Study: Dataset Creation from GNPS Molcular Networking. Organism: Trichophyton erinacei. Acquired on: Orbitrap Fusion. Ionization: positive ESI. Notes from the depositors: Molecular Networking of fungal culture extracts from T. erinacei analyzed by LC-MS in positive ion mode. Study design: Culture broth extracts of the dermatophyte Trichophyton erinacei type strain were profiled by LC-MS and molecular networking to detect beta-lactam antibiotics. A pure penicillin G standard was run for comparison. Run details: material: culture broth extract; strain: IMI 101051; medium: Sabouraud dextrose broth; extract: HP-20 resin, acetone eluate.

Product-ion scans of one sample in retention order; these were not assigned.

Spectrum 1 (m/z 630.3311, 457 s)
612.282=1000 602.269=990 517.210=392 502.256=249 613.251=193
585.234=192 603.259=171 431.164=157 559.200=151 415.204=92
518.217=68 483.283=60 403.204=60 446.223=55 318.148=54
586.320=54 499.201=51 545.303=45 557.199=43 528.214=42
335.149=42 474.188=38 503.264=38 541.295=36 432.080=29
573.287=28 489.217=26 404.215=26

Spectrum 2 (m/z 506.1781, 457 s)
318.144=1000 336.136=295 189.064=293 431.185=177 319.089=164
171.002=155 488.096=77 337.037=66 290.117=55 261.164=45
432.134=41 489.136=24

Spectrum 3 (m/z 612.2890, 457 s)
449.249=1000 421.212=590 594.333=451 336.160=419 569.197=298
499.090=289 584.305=251 450.156=243 520.312=218 337.179=199
422.170=187 411.192=179 570.139=166 541.253=161 448.307=156
567.132=132 566.237=125 482.259=122 595.273=109 585.279=105
439.257=99 391.134=97 456.153=93 425.195=90 465.263=89
308.144=84 188.027=80 527.180=79

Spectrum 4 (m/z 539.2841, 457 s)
521.280=1000 522.255=171 511.321=153 408.252=77 238.145=57
495.235=54 477.172=48 493.239=42 503.323=40 512.311=36
329.162=30 410.215=28 409.274=26 438.208=25 272.246=24
476.248=21 478.269=20

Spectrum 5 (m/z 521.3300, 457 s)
408.197=1000 493.331=591 503.255=480 477.246=245 494.398=213
409.200=195 419.312=182 476.200=169 504.215=116 379.152=96
351.145=93 311.171=83 238.157=68 391.201=66 380.120=59
478.249=51 420.350=51 268.061=49 323.204=39 381.169=39
424.160=36 436.258=32 464.363=30 452.171=29 492.324=26
434.098=26 407.022=23 294.095=22

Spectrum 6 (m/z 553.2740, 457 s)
229.115=1000 422.162=551 286.213=548 423.165=162 268.135=136
535.327=121 230.105=90 394.236=57 438.151=43 404.151=41
405.244=39 544.110=38 326.151=33 381.995=30 478.187=27
526.291=26 524.480=24 525.249=24 399.209=21 534.439=20

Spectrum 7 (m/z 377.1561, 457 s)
243.094=1000 244.044=174 359.110=154 360.058=44

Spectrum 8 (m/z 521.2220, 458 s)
503.186=1000 504.122=411 502.217=255 494.181=217 408.252=168
424.196=163 443.168=118 446.286=110 493.198=107 409.130=104
486.061=102 419.217=97 376.012=96 447.142=94 455.153=93
377.180=88 379.364=88 431.286=81 492.221=75 512.934=68
457.882=64 475.284=62 450.233=62 458.490=61 283.004=60
461.079=58 477.142=57 430.201=56

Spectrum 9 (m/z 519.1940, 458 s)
501.165=1000 375.066=842 483.208=540 502.102=491 491.231=197
492.044=164 475.121=118 485.906=116 405.004=106 471.196=97
340.275=95 444.143=78 373.377=77 338.063=73 405.914=73
460.011=70 465.095=69 336.281=69 251.192=66 391.064=63
356.024=61 461.215=61 511.598=61 490.385=61 361.198=58
254.057=56 448.000=54 332.887=54

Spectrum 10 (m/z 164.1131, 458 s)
136.091=1000 137.033=105 122.131=103 107.978=29 91.102=24

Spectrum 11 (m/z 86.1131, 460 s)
68.022=1000 68.982=171 57.859=141 57.009=34

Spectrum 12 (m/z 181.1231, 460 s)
153.127=1000 86.112=523 70.045=115 136.060=60 113.091=47
68.028=46 124.156=23

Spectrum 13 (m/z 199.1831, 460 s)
86.053=1000 136.148=304 153.103=211 171.118=151 154.139=114
181.149=110 143.085=94 87.056=34 67.989=30 172.076=27
182.151=25

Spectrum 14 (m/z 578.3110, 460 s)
560.295=1000 465.217=615 550.297=587 534.174=407 561.299=281
436.160=234 551.162=182 535.158=155 368.210=150 466.201=148
447.286=139 421.227=126 533.269=124 476.225=121 532.264=105
521.360=75 419.170=73 448.202=71 408.169=65 311.196=60
391.218=60 351.095=55 481.251=49 477.334=48 438.284=46
410.197=46 522.340=43 420.225=40

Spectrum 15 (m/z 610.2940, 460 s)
286.070=1000 343.118=473 189.127=248 422.149=195 287.156=134
394.134=129 535.244=99 344.157=94 592.058=85 268.187=74
422.979=65 575.236=59 593.467=57 375.700=35 250.130=32
493.173=27 405.371=23 297.248=23 189.942=22 456.193=22

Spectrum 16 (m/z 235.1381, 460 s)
207.127=1000 217.166=735 218.112=423 143.080=320 208.080=249
206.083=224 137.112=170 150.022=168 167.031=140 179.075=115
172.167=104 190.159=98 151.103=63 121.988=36 192.911=31
191.141=29 192.054=29 205.144=28 120.067=23 176.160=22
178.164=20

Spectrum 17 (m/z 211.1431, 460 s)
193.043=1000 169.057=682 206.111=314 207.080=266 194.037=197
205.029=164 170.065=113 167.086=98 208.115=58 183.173=56
168.006=38 184.165=35 195.085=33 150.137=20

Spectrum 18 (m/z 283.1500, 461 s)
239.119=1000 247.122=218 265.083=218 211.107=215 235.104=186
240.108=177 237.108=113 223.084=111 256.046=108 236.040=57
266.077=52 248.046=44 212.115=41 195.051=36 228.137=33
253.119=33 238.214=30 200.155=30 167.064=24 222.141=21

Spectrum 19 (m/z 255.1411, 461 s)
237.109=1000 225.140=736 169.034=354 187.099=338 199.077=316
238.114=246 219.105=208 151.097=158 226.112=129 181.114=119
212.068=108 157.053=104 172.062=88 228.007=78 213.084=63
193.131=54 142.015=53 195.140=50 227.081=49 200.045=48
188.046=38 95.979=33 184.096=32 153.048=32 220.000=31
127.034=30 207.161=27 211.146=26

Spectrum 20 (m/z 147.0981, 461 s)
91.118=1000 119.071=321 140.024=97 133.050=58 141.071=28

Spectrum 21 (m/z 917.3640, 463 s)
707.286=1000 650.232=964 383.182=701 802.265=534 899.348=401
535.249=164 632.243=108 900.285=68 708.398=64 553.199=62
774.333=54 592.278=45 651.252=41 803.309=34 286.119=33
784.290=28 384.085=28 507.197=25 745.223=24 898.219=24

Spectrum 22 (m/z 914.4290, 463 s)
896.522=1000 879.335=821 897.437=575 848.294=516 399.158=408
849.282=387 878.411=360 727.427=341 857.728=304 823.355=299
686.243=263 894.343=259 842.629=235 808.376=227 824.236=223
845.083=220 668.308=219 805.262=218 795.402=198 263.137=196
529.142=191 836.739=177 641.106=170 697.771=170 528.007=169
772.908=165 388.869=162 783.397=159

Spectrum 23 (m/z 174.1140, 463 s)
128.035=1000 146.022=381 100.086=111 102.062=28

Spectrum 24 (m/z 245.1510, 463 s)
128.033=1000 199.102=545 174.082=276 145.036=132 228.072=109
227.205=97 200.081=64 129.031=54 210.046=44 113.039=31
175.170=28 120.078=27 160.058=26 146.163=26 85.963=24
211.080=24 181.982=23

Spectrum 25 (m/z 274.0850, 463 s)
174.032=1000 128.110=387 256.038=287 228.092=172 141.137=96
146.035=95 246.099=84 174.946=78 227.141=70 95.046=57
245.095=47 255.121=46 202.160=38 229.990=37 185.124=36
229.034=32 247.007=24 257.046=21 244.149=21 201.134=20

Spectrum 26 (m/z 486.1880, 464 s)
438.198=1000 468.156=613 343.116=124 371.207=112 439.235=72
469.191=61 353.107=46 344.042=41 325.203=33 323.109=31
450.132=23

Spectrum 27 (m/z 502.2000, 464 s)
485.123=1000 484.193=793 474.158=542 467.043=388 456.294=282
475.185=269 356.327=240 370.043=239 471.154=236 455.185=221
355.252=216 436.225=210 453.449=203 492.386=174 421.214=166
430.171=165 387.947=164 372.313=148 341.052=146 478.675=137
465.218=136 396.239=132 326.995=129 402.124=129 422.091=125
483.574=119 403.015=117 331.132=117

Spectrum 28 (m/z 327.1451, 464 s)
299.174=1000 298.154=855 309.166=562 310.151=528 282.149=376
133.086=310 300.104=303 308.133=292 183.103=260 283.061=250
214.111=246 281.139=240 284.098=183 280.130=155 177.051=155
285.088=132 242.145=112 228.163=103 239.080=95 199.093=90
297.182=87 266.104=86 296.125=81 240.131=81 255.070=80
224.244=77 225.204=73 230.139=73

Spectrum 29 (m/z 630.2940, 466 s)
612.263=1000 602.291=896 517.227=381 502.212=236 613.187=228
603.320=201 585.231=177 431.186=152 559.246=130 318.182=97
518.085=92 415.267=64 403.340=58 460.186=55 499.163=48
483.242=48 528.354=47 474.173=38 541.252=37 557.183=36
573.334=33 446.256=33 545.069=31 484.136=29 389.202=29
457.176=29 489.247=26 313.140=25

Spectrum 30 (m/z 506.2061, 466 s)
318.086=1000 189.066=350 336.077=225 171.079=188 319.094=149
431.156=99 261.139=62 273.074=43 488.071=38 290.024=27
337.002=21

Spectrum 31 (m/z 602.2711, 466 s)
585.241=1000 528.247=797 557.293=482 457.251=435 415.191=377
517.205=310 344.191=250 529.181=249 438.190=247 586.276=244
335.141=200 559.193=176 518.320=152 415.999=136 458.211=129
472.197=115 387.251=105 584.277=100 531.147=96 429.107=93
558.370=87 430.130=63 439.048=56 268.094=50 556.420=50
335.970=49 488.238=47 403.121=40

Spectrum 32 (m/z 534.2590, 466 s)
506.261=1000 432.263=447 421.233=392 516.321=330 507.268=294
460.206=207 347.067=175 505.158=134 517.229=129 477.115=126
472.247=114 433.164=101 489.163=76 422.129=69 250.175=64
465.222=61 335.120=60 392.235=57 403.202=50 449.140=47
459.244=43 325.186=40 444.246=40 490.264=39 183.176=37
518.214=37 437.116=37 261.984=36

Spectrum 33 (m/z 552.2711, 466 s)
534.315=1000 524.326=306 535.319=196 343.167=100 525.254=97
286.183=93 466.167=70 189.081=39 439.148=30 495.162=28

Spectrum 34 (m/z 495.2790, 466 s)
467.225=1000 477.219=747 382.197=161 478.092=152 468.309=115
450.183=82 393.238=67 353.282=66 354.257=48 422.287=47
285.138=34 381.428=33 410.145=22 269.106=21

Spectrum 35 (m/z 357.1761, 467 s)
244.085=1000 311.180=735 164.085=608 312.101=283 245.102=171
210.133=139 198.140=114 165.112=89 135.129=72 141.106=46
117.041=42 199.097=29 211.098=23 339.056=22

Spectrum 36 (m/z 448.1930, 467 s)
430.168=1000 420.190=757 402.196=437 219.104=302 421.158=238
191.094=153 301.130=148 345.211=122 431.129=118 403.111=113
276.052=79 359.205=71 419.150=67 294.135=64 277.269=51
377.040=48 385.107=41 404.272=36 373.115=33 230.214=30
302.958=25 373.992=25 205.177=24 220.143=23 360.081=22
349.126=20

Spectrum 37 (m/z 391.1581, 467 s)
363.106=1000 145.028=474 219.093=435 345.103=293 373.166=266
320.134=197 191.073=175 364.184=141 173.118=123 276.184=79
244.012=72 346.180=68 177.030=55 205.098=53 347.055=41
120.094=41 316.055=35 374.089=34 364.964=33 220.002=26
243.258=25

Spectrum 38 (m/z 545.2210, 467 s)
527.190=1000 528.215=537 431.000=394 430.053=365 526.137=335
510.186=253 516.214=203 373.054=159 517.207=158 535.898=149
499.256=137 508.337=136 488.304=132 484.134=96 502.162=96
474.122=91 475.257=91 509.098=84 447.058=80 496.075=77
518.131=76 472.148=70 302.211=68 291.162=63 417.064=62
473.031=60 482.228=58 500.361=55

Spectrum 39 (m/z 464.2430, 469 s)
436.264=1000 437.318=245 446.251=154 268.082=120 377.191=95
254.131=85 322.196=71 211.098=55 183.103=55 226.118=44
292.209=38 447.179=37 351.114=25 378.217=23 155.095=21
323.084=21

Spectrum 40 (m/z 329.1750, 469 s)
254.119=1000 226.144=260 155.125=197 255.044=139 127.062=68
227.111=67 175.039=49 311.180=46 272.098=38 312.092=34
253.211=26

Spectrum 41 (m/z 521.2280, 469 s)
452.189=1000 503.192=531 493.267=505 504.156=474 494.331=170
502.165=147 453.277=132 408.222=116 446.122=107 461.007=103
505.038=99 464.555=97 455.219=94 485.126=93 425.235=80
349.299=77 422.216=76 424.048=70 478.129=69 513.011=69
325.085=68 433.453=62 260.052=61 434.356=61 492.443=61
412.090=59 379.203=56 395.102=55

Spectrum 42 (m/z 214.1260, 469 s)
168.111=1000 154.034=248 196.071=149 169.036=111 170.083=60
172.045=34

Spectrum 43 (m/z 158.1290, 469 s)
143.109=1000 130.101=311 144.098=248 117.049=225 131.040=117
141.186=65 142.044=32 140.034=27 118.072=26

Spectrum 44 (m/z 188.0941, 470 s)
146.130=1000 170.074=280 144.085=158 171.009=46 147.156=38
132.042=24

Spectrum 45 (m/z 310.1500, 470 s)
292.145=1000 293.121=709 275.120=395 267.100=129 249.052=109
294.086=106 159.088=61 281.233=54 276.164=45 152.095=32
157.123=30 250.048=29 171.103=22

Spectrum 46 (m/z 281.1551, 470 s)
152.046=1000 130.098=671 150.012=380 263.143=379 152.981=138
264.157=116 132.066=59 131.063=54 122.045=51 249.190=39
275.097=38 275.950=24

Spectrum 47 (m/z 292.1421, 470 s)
275.155=1000 276.084=162 249.104=126 263.107=102 176.083=90
163.085=63 164.067=60 264.214=39 265.215=37 129.953=37
278.020=35 277.185=30 175.055=27 274.283=25 199.045=21
160.928=20

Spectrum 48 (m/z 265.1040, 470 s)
235.075=1000 223.146=852 237.099=758 247.049=686 236.083=569
222.076=515 195.066=347 238.058=312 246.132=289 169.128=288
220.173=284 211.035=283 248.079=246 221.136=195 167.115=190
206.109=182 224.076=148 219.074=122 164.058=107 193.114=93
249.095=74 209.081=70 208.052=68 185.124=68 170.005=66
195.899=64 217.942=58 207.147=46

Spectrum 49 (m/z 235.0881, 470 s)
207.168=1000 208.083=359 206.207=245 217.012=128 218.049=122
150.054=74 167.188=72 166.038=62 219.220=60 188.885=49
143.017=49 149.111=43 189.973=42 150.977=41 162.959=35
152.099=30 168.074=30 121.128=28 175.026=26 111.023=23
208.970=23 230.037=20 221.227=20 99.045=20

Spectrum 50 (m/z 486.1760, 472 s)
438.192=1000 468.205=594 343.147=131 371.150=116 353.208=48
325.154=39 469.120=38 439.149=35 344.104=20

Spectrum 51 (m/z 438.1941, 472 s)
295.155=1000 323.163=607 296.119=209 324.093=86 341.282=43
249.059=38 321.903=29 254.966=24
